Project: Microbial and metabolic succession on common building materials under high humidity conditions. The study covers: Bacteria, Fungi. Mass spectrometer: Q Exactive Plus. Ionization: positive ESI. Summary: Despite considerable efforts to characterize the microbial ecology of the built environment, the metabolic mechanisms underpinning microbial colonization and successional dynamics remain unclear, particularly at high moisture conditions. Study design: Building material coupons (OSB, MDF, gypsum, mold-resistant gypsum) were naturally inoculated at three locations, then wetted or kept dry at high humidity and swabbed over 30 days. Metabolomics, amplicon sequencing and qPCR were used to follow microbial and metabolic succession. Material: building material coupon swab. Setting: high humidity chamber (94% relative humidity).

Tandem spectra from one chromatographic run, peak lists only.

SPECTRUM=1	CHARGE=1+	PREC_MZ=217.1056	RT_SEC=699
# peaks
- 69.070 <11>
- 111.044 <24>
- 155.070 <34>
- 173.081 <32>
- 217.105 <100>
$$$$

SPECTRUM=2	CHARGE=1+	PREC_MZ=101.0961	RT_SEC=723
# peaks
- 51.512 <37>
- 58.066 <52>
- 59.061 <100>
- 59.631 <39>
- 60.264 <46>
- 60.617 <36>
- 60.796 <35>
- 62.216 <41>
- 96.737 <47>
$$$$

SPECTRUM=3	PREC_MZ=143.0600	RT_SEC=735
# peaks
- 69.045 <63>
- 75.026 <22>
- 79.873 <6>
- 90.024 <7>
- 93.037 <8>
- 113.937 <6>
- 143.063 <100>
$$$$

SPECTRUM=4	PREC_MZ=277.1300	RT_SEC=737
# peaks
- 115.039 <15>
- 129.018 <16>
- 133.049 <11>
- 157.049 <100>
- 158.053 <4>
$$$$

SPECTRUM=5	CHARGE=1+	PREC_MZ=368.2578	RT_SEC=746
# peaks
- 98.935 <6>
- 149.024 <9>
- 195.066 <8>
- 237.934 <8>
- 279.161 <11>
- 328.266 <41>
- 341.303 <97>
- 342.306 <27>
- 346.275 <56>
- 347.281 <16>
- 359.314 <100>
- 360.319 <14>
- 368.258 <40>
$$$$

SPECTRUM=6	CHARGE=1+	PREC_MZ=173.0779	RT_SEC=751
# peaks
- 72.920 <7>
- 113.938 <10>
- 173.078 <100>
$$$$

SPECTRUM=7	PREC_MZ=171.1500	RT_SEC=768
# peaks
- 89.071 <24>
- 137.910 <10>
- 171.149 <100>
$$$$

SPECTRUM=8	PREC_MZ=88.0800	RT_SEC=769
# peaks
- 60.081 <8>
- 70.066 <11>
- 88.076 <100>
$$$$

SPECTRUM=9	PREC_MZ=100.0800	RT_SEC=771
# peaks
- 55.055 <27>
- 59.061 <78>
- 72.081 <20>
- 83.086 <100>
$$$$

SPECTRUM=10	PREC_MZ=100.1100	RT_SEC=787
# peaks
- 55.055 <21>
- 57.963 <19>
- 59.061 <39>
- 83.086 <100>
- 100.113 <42>
$$$$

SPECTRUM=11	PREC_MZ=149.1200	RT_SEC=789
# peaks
- 59.050 <46>
- 73.065 <100>
- 121.028 <33>
$$$$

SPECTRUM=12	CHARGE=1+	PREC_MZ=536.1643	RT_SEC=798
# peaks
- 56.992 <6>
- 73.047 <8>
- 149.045 <43>
- 152.057 <6>
- 167.055 <12>
- 221.084 <9>
- 281.052 <34>
- 282.051 <7>
- 299.060 <100>
- 344.975 <8>
$$$$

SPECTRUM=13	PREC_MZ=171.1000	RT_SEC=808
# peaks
- 72.045 <9>
- 89.071 <14>
- 171.099 <100>
$$$$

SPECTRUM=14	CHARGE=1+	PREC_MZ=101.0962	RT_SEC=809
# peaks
- 58.066 <14>
- 59.061 <100>
- 74.097 <26>
$$$$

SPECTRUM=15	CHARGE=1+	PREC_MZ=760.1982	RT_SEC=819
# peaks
- 73.047 <78>
- 91.058 <30>
- 149.044 <11>
- 167.055 <6>
- 223.063 <47>
- 225.043 <22>
- 227.022 <8>
- 253.804 <4>
- 268.978 <40>
- 281.051 <23>
- 285.009 <84>
- 286.010 <8>
- 299.061 <61>
- 341.017 <15>
- 355.068 <100>
- 356.071 <17>
- 359.027 <23>
- 455.778 <5>
- 643.933 <4>
- 707.530 <5>
- 740.526 <4>
$$$$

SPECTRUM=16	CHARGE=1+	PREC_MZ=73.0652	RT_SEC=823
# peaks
- 51.503 <38>
- 51.749 <35>
- 63.597 <37>
- 66.445 <35>
- 70.059 <40>
- 70.492 <37>
- 73.065 <100>
$$$$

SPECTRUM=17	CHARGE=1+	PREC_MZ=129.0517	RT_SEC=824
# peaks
- 69.070 <100>
- 71.050 <33>
- 74.097 <48>
- 83.086 <34>
- 84.081 <69>
- 88.112 <58>
- 89.060 <86>
- 111.081 <51>
- 123.136 <36>
$$$$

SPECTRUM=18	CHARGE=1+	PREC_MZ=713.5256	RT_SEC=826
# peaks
- 262.252 <12>
- 368.257 <100>
- 369.260 <11>
$$$$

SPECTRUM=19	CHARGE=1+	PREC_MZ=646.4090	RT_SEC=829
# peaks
- 72.918 <6>
- 113.935 <7>
- 210.078 <10>
- 259.761 <10>
- 301.141 <100>
- 368.258 <48>
- 408.417 <9>
- 557.426 <10>
$$$$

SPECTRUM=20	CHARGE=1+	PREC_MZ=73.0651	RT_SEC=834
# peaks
- 51.500 <14>
- 56.050 <14>
- 68.168 <13>
- 73.065 <100>
$$$$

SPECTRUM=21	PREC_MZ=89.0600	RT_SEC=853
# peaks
- 56.965 <32>
- 70.098 <5>
- 72.045 <100>
- 72.081 <25>
- 89.060 <5>
$$$$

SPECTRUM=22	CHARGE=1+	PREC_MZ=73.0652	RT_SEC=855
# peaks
- 70.495 <10>
- 73.065 <100>
$$$$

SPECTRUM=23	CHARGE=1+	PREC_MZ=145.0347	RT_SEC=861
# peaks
- 62.930 <6>
- 67.935 <4>
- 81.015 <4>
- 84.960 <6>
- 85.946 <6>
- 100.112 <25>
- 103.956 <27>
- 104.009 <29>
- 121.966 <18>
- 122.019 <100>
- 126.972 <15>
$$$$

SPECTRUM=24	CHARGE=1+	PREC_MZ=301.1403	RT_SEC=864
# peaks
- 84.960 <4>
- 113.964 <5>
- 190.872 <4>
- 206.887 <36>
- 208.882 <30>
- 218.867 <31>
- 219.897 <64>
- 224.899 <16>
- 226.894 <19>
- 236.877 <82>
- 237.882 <6>
- 237.907 <100>
- 237.931 <5>
- 254.888 <35>
- 255.880 <5>
- 255.920 <10>
- 301.139 <32>
$$$$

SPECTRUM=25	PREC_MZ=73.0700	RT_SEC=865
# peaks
- 52.593 <37>
- 53.420 <42>
- 55.055 <54>
- 55.457 <43>
- 56.050 <100>
- 63.989 <49>
- 68.558 <39>
- 69.923 <43>
$$$$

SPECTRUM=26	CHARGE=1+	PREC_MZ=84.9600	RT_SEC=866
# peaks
- 56.965 <100>
- 67.017 <57>
- 67.055 <48>
- 84.960 <53>
$$$$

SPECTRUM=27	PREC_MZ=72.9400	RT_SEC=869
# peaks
- 55.055 <100>
- 64.007 <61>
- 64.010 <77>
- 65.127 <62>
- 72.937 <86>
$$$$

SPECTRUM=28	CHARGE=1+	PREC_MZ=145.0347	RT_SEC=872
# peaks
- 67.935 <5>
- 78.997 <5>
- 84.960 <7>
- 85.946 <8>
- 100.112 <15>
- 103.956 <22>
- 104.009 <27>
- 121.966 <12>
- 122.019 <100>
- 126.972 <17>
$$$$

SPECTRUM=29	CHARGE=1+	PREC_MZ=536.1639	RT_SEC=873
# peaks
- 73.047 <21>
- 85.041 <5>
- 91.058 <5>
- 115.879 <4>
- 149.045 <42>
- 167.055 <20>
- 221.083 <11>
- 239.094 <8>
- 281.050 <42>
- 299.060 <100>
- 300.065 <10>
- 326.966 <6>
- 344.974 <12>
- 387.923 <5>
- 424.761 <5>
- 434.177 <7>
- 462.779 <5>
- 500.443 <5>
$$$$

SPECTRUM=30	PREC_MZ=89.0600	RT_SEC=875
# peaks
- 56.965 <18>
- 72.045 <100>
- 72.081 <23>
- 89.060 <19>
$$$$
